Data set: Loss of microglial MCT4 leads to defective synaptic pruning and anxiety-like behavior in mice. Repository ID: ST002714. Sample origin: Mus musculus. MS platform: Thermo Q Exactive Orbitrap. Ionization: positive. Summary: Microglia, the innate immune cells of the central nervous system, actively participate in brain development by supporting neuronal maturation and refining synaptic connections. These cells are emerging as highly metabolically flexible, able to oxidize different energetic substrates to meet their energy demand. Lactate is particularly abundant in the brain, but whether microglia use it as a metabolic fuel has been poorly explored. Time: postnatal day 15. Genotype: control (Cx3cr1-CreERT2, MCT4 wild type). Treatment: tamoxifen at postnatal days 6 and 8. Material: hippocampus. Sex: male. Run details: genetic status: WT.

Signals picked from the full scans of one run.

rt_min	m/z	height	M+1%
1.62	111.023	6.8e4	-
1.62	173.117	4.9e4	-
1.62	123.117	4.7e4	-
1.62	101.509	3.6e4	-
1.62	145.990	3.6e4	-
1.62	211.169	3.4e4	-
1.62	391.284	3.0e4	-
1.62	114.972	2.3e5	-
1.62	90.008	2.0e5	-
1.62	110.017	1.2e5	-
1.62	226.016	4.9e4	-
1.62	329.918	4.9e4	-
1.62	182.996	4.4e4	-
1.62	199.076	3.8e4	-
1.62	143.107	3.5e4	-
1.62	303.058	3.5e4	-
1.63	110.017	1.5e5	-
1.63	98.509	1.2e5	-
1.63	141.953	5.6e4	-
1.63	327.881	5.3e4	-
1.63	181.029	3.9e4	-
1.63	111.081	3.3e4	-
1.63	259.894	3.2e4	-
1.63	229.975	3.0e4	-
1.63	98.961	2.4e4	-
1.63	224.996	3.7e4	-
1.63	142.991	3.0e4	-
1.64	171.138	2.4e4	-
1.64	131.979	3.9e4	-
1.64	315.064	3.8e4	-
1.64	158.045	3.2e4	-
1.64	116.107	2.5e4	-
1.65	242.100	1.4e5	-
1.65	109.101	7.5e4	-
1.65	215.016	6.2e4	-
1.65	287.980	5.9e4	-
1.66	158.036	5.5e4	-
1.66	83.086	2.9e4	-
1.66	202.108	2.7e4	-
1.66	322.077	1.4e5	-
1.66	111.023	7.5e4	-
1.66	327.080	6.6e4	-
1.66	107.529	2.8e4	-
1.67	305.098	2.1e5	-
1.67	133.975	8.0e4	-
1.67	146.165	6.1e4	-
1.67	135.044	5.2e4	-
1.67	211.133	4.4e4	-
1.67	112.519	4.3e4	-
1.67	129.091	4.2e4	-
1.67	344.059	4.1e4	-
1.67	608.089	4.0e4	-
1.67	98.014	2.8e5	-
1.67	100.510	2.2e5	-
1.67	113.960	1.2e5	-
1.67	384.115	8.1e4	-
1.67	144.066	3.4e4	-
1.68	77.999	5.4e5	-
1.68	82.537	3.0e5	-
1.68	138.055	3.5e4	-
1.68	105.520	3.1e4	-
1.68	94.045	5.6e5	-
1.68	208.133	3.1e5	-
1.68	247.167	1.2e5	-
1.68	178.123	8.0e4	-
1.68	73.532	5.5e4	-
1.68	199.133	5.0e4	-
1.68	199.001	3.4e4	-
1.69	189.124	1.8e5	-
1.70	136.112	1.6e5	-
1.70	100.112	6.7e4	-
1.70	180.160	5.9e4	-
1.70	143.082	5.5e4	-
1.70	123.092	4.4e4	-
1.70	141.051	4.3e4	-
1.70	94.547	4.2e4	-
1.70	187.127	4.0e4	-
1.70	136.062	2.7e5	-
1.70	157.083	1.6e5	-
1.71	275.110	3.7e5	-
1.71	270.155	1.9e5	-
1.71	144.081	4.6e5	-
1.71	159.092	4.5e5	-
1.71	305.022	3.9e5	-
1.71	229.155	3.7e5	-
1.71	118.065	3.2e5	-
1.71	176.074	2.9e5	-
1.71	253.128	2.6e5	-
1.71	261.145	1.9e5	-
1.71	184.123	6.3e4	-
1.72	314.181	5.3e5	-
1.72	110.016	2.7e5	-
1.72	183.102	1.6e5	-
1.72	231.171	1.2e5	-
1.72	102.128	9.3e4	-
1.72	112.520	9.0e4	-
1.72	148.112	7.1e4	-
1.72	195.138	6.0e4	-
1.72	86.097	4.7e4	-
1.72	140.992	4.3e4	-
1.72	155.071	4.2e4	-
1.72	327.202	2.7e5	-
1.72	641.826	2.7e5	-
1.72	319.137	2.5e5	-
1.72	349.184	2.1e5	-
1.72	641.575	1.8e5	104
1.72	90.507	1.6e5	-
1.72	111.023	1.4e5	-
1.72	222.149	1.2e5	-
1.72	229.137	8.8e4	-
1.72	77.043	4.5e4	-
1.72	138.990	4.3e4	-
1.72	143.107	4.2e4	-
1.73	651.185	3.2e5	-
1.73	154.985	2.8e5	-
1.73	650.984	2.3e5	-
1.73	111.541	2.1e5	-
1.73	542.655	1.9e5	63
1.73	651.386	1.6e5	-
1.73	542.822	1.3e5	-
1.73	135.102	1.0e5	-
1.73	654.184	7.6e4	-
1.73	120.081	7.6e4	-
1.73	95.044	7.5e4	-
1.73	89.060	5.3e4	-
1.73	132.066	3.7e4	-
1.73	402.234	4.6e5	-
1.73	68.993	4.1e5	-
1.73	225.110	2.0e5	-
1.73	154.979	8.1e4	-
1.73	158.097	6.6e4	-
1.73	103.956	6.3e4	-
1.73	70.065	3.9e4	-
1.74	163.133	4.7e5	12
1.74	476.307	4.3e5	-
1.74	110.016	3.5e5	-
1.74	446.260	3.2e5	-
1.74	154.984	2.8e5	-
1.74	659.749	1.6e5	-
1.74	74.097	1.5e5	-
1.74	650.785	1.4e5	-
1.74	144.066	1.3e5	-
1.74	245.186	1.2e5	-
1.74	156.995	1.1e5	-
1.74	100.076	9.9e4	-
1.74	99.081	9.5e4	-
1.74	167.107	8.4e4	-
1.74	113.036	6.7e4	-
1.74	162.128	6.5e4	-
1.74	190.993	6.4e4	-
1.74	318.887	5.7e4	-
1.74	106.029	3.9e4	-
1.75	520.333	2.7e5	-
1.75	181.988	2.5e5	-
1.75	154.996	2.4e5	-
1.75	110.025	1.9e5	-
1.75	154.999	1.2e5	-
1.75	89.008	1.1e5	-
1.75	143.011	1.1e5	-
1.75	139.076	8.0e4	-
1.75	199.181	6.5e4	-
1.75	150.996	6.3e4	-
1.75	181.123	6.3e4	-
1.75	169.006	6.0e4	-
1.75	838.284	5.8e4	-
1.75	97.040	4.9e4	-
1.75	224.996	4.2e4	-
1.75	208.040	5.7e5	10
1.75	169.978	5.4e5	-
1.75	200.996	4.5e5	-
1.75	88.509	4.1e5	-
1.75	140.986	3.7e5	-
1.75	141.983	3.6e5	-
1.75	210.135	3.0e5	-
1.75	212.012	2.5e5	-
1.75	190.090	1.8e5	-
1.75	355.876	1.4e5	-
1.75	564.360	1.4e5	-
1.75	838.451	1.1e5	-
1.75	125.071	9.9e4	-
1.75	164.067	9.7e4	-
1.75	164.144	7.6e4	-
1.75	179.014	7.3e4	-
1.75	326.920	7.0e4	-
1.75	98.515	6.8e4	-
1.75	172.153	5.2e4	-
1.75	169.123	4.2e4	-
1.76	328.915	5.9e5	-
1.76	114.091	5.7e5	-
1.76	158.986	3.5e5	-
1.76	185.115	3.3e5	-
1.76	97.969	2.4e5	-
1.76	159.084	2.3e5	-
1.76	124.087	1.8e5	-
1.76	182.994	1.2e5	-
1.76	201.991	9.2e4	-
1.76	174.128	8.0e4	-
1.76	135.992	7.6e4	-
1.76	222.017	6.7e4	-
1.76	173.079	5.5e4	-
